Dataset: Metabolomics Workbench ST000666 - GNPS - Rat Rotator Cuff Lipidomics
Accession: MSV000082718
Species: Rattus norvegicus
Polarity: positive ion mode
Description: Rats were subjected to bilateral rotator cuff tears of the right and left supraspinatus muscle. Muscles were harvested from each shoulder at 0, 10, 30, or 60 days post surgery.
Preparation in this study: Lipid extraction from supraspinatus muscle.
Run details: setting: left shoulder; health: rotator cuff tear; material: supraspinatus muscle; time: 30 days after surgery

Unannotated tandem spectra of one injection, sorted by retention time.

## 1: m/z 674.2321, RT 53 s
strong (>30%): 616.177
medium (5-30%): 674.231 614.183 557.165

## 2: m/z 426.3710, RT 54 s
strong (>30%): 426.369 59.063
medium (5-30%): 409.290
weak (<5%): 384.139 350.297

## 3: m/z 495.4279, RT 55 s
strong (>30%): 495.428 437.373
medium (5-30%): 402.337 385.311 59.063
weak (<5%): 426.370 420.345 419.363 403.321 384.328 367.299

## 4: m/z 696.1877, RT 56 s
strong (>30%): 654.173 495.427 437.374
medium (5-30%): 696.185 636.163 592.177 519.147
weak (<5%): 495.297 420.355 403.312 402.343 385.313 384.328

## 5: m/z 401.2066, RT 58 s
strong (>30%): 401.209 163.075 59.064
weak (<5%): 343.154

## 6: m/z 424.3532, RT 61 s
strong (>30%): 424.355
medium (5-30%): 407.336 239.149 230.248 195.035 59.063
weak (<5%): 407.243 406.306 389.325 389.271 366.300 366.239 366.217 365.134 357.011 323.235 323.196 322.992 277.007 177.112 149.022

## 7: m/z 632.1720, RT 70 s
strong (>30%): 632.174 576.411 494.324
medium (5-30%): 614.163 576.309 573.158 559.387 476.314 398.327 184.073
weak (<5%): 615.194 615.166 576.332 572.161 570.204 570.171 542.144 497.164 494.428 339.255 277.214 177.110

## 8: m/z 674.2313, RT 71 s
strong (>30%): 616.177
medium (5-30%): 674.230 614.182 557.165
weak (<5%): 632.172

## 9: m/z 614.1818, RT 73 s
strong (>30%): 614.182 568.340
medium (5-30%): 555.167 184.073
weak (<5%): 612.244 550.330 544.339 496.157

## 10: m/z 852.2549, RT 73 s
strong (>30%): 614.182
medium (5-30%): 852.254 616.178 568.342 555.168
weak (<5%): 496.156

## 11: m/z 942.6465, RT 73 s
strong (>30%): 942.642 852.256 616.178 614.184
medium (5-30%): 925.606 568.338 555.170
weak (<5%): 852.584 852.304 852.103 674.224 544.353 496.151 291.230 177.114

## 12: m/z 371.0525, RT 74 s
strong (>30%): 371.054 195.035
medium (5-30%): 353.327 336.299 329.006 318.293 311.000 279.092 268.954 192.933 184.857 159.014 116.967 59.064
weak (<5%): 332.330 295.036 174.920 172.944 162.952 118.984

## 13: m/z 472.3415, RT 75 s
strong (>30%): 443.357 442.355
medium (5-30%): 472.345

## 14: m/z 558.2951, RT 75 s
strong (>30%): 526.295 385.274
medium (5-30%): 558.292 443.357 442.353
weak (<5%): 526.431 499.227 472.330

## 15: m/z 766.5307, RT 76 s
strong (>30%): 766.536 566.323
medium (5-30%): 749.509 507.251
weak (<5%): 764.118 572.336 558.296 526.298 499.225 488.346 385.275 383.257 372.056 371.052 361.268 335.261 291.233 247.207 195.035 177.113

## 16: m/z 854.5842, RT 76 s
strong (>30%): 854.589 766.534
medium (5-30%): 837.560 749.510 566.322
weak (<5%): 618.185 616.181 507.249 291.234 177.112

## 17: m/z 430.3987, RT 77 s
strong (>30%): 325.228 176.107
medium (5-30%): 430.400 59.063
weak (<5%): 325.168

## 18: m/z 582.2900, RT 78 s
strong (>30%): 582.295 502.295 361.275
medium (5-30%): 523.225 448.341
weak (<5%): 343.200 330.275 269.226 203.179

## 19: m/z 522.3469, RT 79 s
strong (>30%): 522.346 424.342
medium (5-30%): 186.077 185.075 184.072
weak (<5%): 504.335

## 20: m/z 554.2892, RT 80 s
strong (>30%): 554.288 542.320 413.269
medium (5-30%): 522.346 483.248
weak (<5%): 542.426 424.345

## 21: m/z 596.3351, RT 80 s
strong (>30%): 596.336 554.287 413.270
medium (5-30%): 542.325 184.072
weak (<5%): 522.346 483.249 354.276

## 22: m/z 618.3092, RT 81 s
strong (>30%): 618.308 596.333 559.168 413.268
medium (5-30%): 596.385 558.288 558.167 557.162 554.288 542.317 502.257 500.153 184.072
weak (<5%): 616.236 545.151 499.213 319.195

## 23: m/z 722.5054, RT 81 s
strong (>30%): 722.506 618.182
medium (5-30%): 705.477 618.310 559.169
weak (<5%): 558.286 558.173 291.233

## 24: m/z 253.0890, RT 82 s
strong (>30%): 195.036 116.968 59.063
medium (5-30%): 253.089
weak (<5%): 152.988 134.978 88.937

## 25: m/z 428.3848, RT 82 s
strong (>30%): 298.349 280.264 195.036 59.063
medium (5-30%): 428.381 298.272 274.977 256.968 253.089 245.224
weak (<5%): 292.983 263.240 262.253 250.249 232.969 197.095 195.844 165.132 161.130 158.191 136.060

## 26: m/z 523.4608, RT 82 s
strong (>30%): 520.341 184.073
medium (5-30%): 502.332
weak (<5%): 523.458

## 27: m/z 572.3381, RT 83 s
strong (>30%): 572.334 570.356 544.340 184.072
medium (5-30%): 570.458 520.341
weak (<5%): 570.403 552.347 526.342 526.322 502.324 485.249 454.113 371.228

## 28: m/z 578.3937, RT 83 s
strong (>30%): 572.334 570.355 544.339 520.341 184.072
medium (5-30%): 572.435 572.376 570.449 552.348 526.326 502.335
weak (<5%): 578.402 570.548 570.464 523.453 523.325 521.663 499.141 185.066

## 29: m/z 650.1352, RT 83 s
strong (>30%): 650.138 572.336 570.359 544.340 520.339 184.073
medium (5-30%): 578.395 544.373 502.341
weak (<5%): 614.166 591.161 578.424 578.349 578.277 572.296 570.460 542.608 520.381 499.148 371.228

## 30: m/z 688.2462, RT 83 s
strong (>30%): 678.480 630.194 618.181
medium (5-30%): 688.249 661.455 650.142 628.200 617.178 572.336 559.173 544.339 520.341
weak (<5%): 678.229 650.176 616.181 570.355 557.169 291.232

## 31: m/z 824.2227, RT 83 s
strong (>30%): 824.224 630.193
medium (5-30%): 678.481 618.184
weak (<5%): 688.248 661.456 628.196 617.183

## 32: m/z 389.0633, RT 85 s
strong (>30%): 332.332 195.035
medium (5-30%): 389.066 371.055 116.967
weak (<5%): 382.342 341.183 329.007 212.237 152.988 134.978

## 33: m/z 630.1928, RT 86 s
strong (>30%): 630.193 590.426
medium (5-30%): 573.403 546.401 529.371
weak (<5%): 590.324 571.184 557.165 546.355 530.284 530.238 498.153 478.322 447.262 389.268 387.290 335.257 291.231 247.206

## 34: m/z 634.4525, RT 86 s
strong (>30%): 634.454 630.194
medium (5-30%): 617.427 617.181 590.427 573.399 571.180 557.164 546.399
weak (<5%): 546.355 530.291 529.369 498.151 291.234 247.205

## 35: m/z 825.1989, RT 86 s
strong (>30%): 634.453 631.196 630.191
medium (5-30%): 634.182 617.427 617.183 590.427 571.181 557.159
weak (<5%): 573.402 572.179 546.402 291.231

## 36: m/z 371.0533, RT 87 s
strong (>30%): 371.056 329.209 329.005 324.289 195.034 187.110
medium (5-30%): 353.325 353.056 336.295 335.311 310.996 307.264 268.947 259.156 241.126 233.210 226.139 217.026 213.126 201.158 171.081 155.080 116.968 59.062
weak (<5%): 355.074 307.252 295.000 282.982 278.004 269.189 240.989 227.182 199.110 187.146 184.864 159.118

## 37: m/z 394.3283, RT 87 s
strong (>30%): 394.328 371.052 195.036
medium (5-30%): 336.294 329.210 329.006 324.289 311.012 307.264 293.005 269.004 268.950 250.993 232.982 227.201 195.125 148.888
weak (<5%): 377.320 371.330 371.277 371.248 371.185 371.100 353.320 353.057 329.249 329.228 324.308 324.269 295.002 293.020 285.012 187.109 150.026 149.020 146.874

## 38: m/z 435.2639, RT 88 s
strong (>30%): 435.263 403.236 394.329 361.220 329.159 259.153 185.079
medium (5-30%): 403.332 403.254 394.243 393.013 379.197 371.056 329.179 329.019 311.011 273.095 269.140 269.003 217.032 213.074 176.109 157.014 139.001
weak (<5%): 417.223 403.163 394.364 394.267 374.936 360.927 353.069 302.203 290.902 268.158 232.960 230.080

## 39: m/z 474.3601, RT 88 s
strong (>30%): 474.358 435.265 394.329
medium (5-30%): 435.357 435.216 403.329 403.274 403.248 403.232 374.933 361.233 329.156 311.016 273.100 269.163 269.002 259.153 251.003 217.033 213.072 185.085
weak (<5%): 435.418 435.339 433.177 433.155 403.361 401.313 394.292 392.947 361.213 335.201 325.029 286.148 196.039 195.034 59.060

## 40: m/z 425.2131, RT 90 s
strong (>30%): 400.341
medium (5-30%): 425.214
weak (<5%): 408.342 341.270
